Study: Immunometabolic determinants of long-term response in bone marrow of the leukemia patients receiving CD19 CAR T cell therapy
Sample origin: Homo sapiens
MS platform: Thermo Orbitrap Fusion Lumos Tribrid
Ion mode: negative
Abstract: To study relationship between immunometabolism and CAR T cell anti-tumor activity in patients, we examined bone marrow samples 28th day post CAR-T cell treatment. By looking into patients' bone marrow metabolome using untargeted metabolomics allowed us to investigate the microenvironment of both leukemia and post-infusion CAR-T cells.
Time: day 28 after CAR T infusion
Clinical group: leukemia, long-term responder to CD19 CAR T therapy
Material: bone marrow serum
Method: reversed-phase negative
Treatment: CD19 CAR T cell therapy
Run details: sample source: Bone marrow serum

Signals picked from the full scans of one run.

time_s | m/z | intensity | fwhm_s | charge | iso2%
774 | 485.005 | 1.1e6 | 52 | - | -
774 | 613.014 | 1.1e6 | 27 | - | -
774 | 480.993 | 1.1e6 | 32 | - | -
774 | 617.026 | 1.0e6 | 23 | - | -
774 | 870.548 | 1.0e6 | 10 | - | -
774 | 633.000 | 9.8e5 | 7 | - | -
774 | 663.011 | 9.6e5 | 8 | - | -
774 | 577.032 | 9.5e5 | 30 | - | -
774 | 529.012 | 9.5e5 | 30 | - | -
774 | 557.025 | 9.4e5 | 51 | - | -
774 | 484.987 | 9.4e5 | 20 | - | -
774 | 538.997 | 9.4e5 | 25 | - | -
774 | 657.020 | 9.3e5 | 14 | - | -
774 | 523.022 | 9.2e5 | 35 | - | -
774 | 326.989 | 9.0e5 | 233 | - | -
774 | 639.029 | 8.7e5 | 20 | - | -
774 | 595.002 | 8.5e5 | 19 | - | -
774 | 486.984 | 8.4e5 | 29 | - | -
774 | 469.012 | 8.4e5 | 77 | - | -
774 | 667.023 | 8.4e5 | 15 | - | -
774 | 599.035 | 8.4e5 | 24 | - | -
774 | 561.019 | 8.3e5 | 25 | - | -
774 | 204.989 | 8.2e5 | 27 | - | -
774 | 506.990 | 8.1e5 | 27 | - | -
774 | 525.000 | 8.0e5 | 27 | - | -
774 | 492.993 | 7.9e5 | 27 | - | -
774 | 482.990 | 7.9e5 | 27 | - | -
774 | 479.284 | 7.8e5 | 4 | - | -
774 | 426.984 | 7.8e5 | 32 | - | -
774 | 665.006 | 7.6e5 | 8 | - | -
774 | 192.989 | 7.4e5 | 68 | - | -
774 | 623.017 | 7.2e5 | 25 | - | -
774 | 683.033 | 7.2e5 | 14 | - | -
774 | 530.990 | 7.1e5 | 20 | - | -
774 | 562.996 | 7.0e5 | 20 | - | -
774 | 543.028 | 6.9e5 | 23 | - | -
774 | 412.987 | 6.8e5 | 39 | - | -
774 | 244.985 | 6.7e5 | 34 | - | -
774 | 368.980 | 6.6e5 | 39 | - | -
774 | 521.025 | 6.6e5 | 33 | - | -
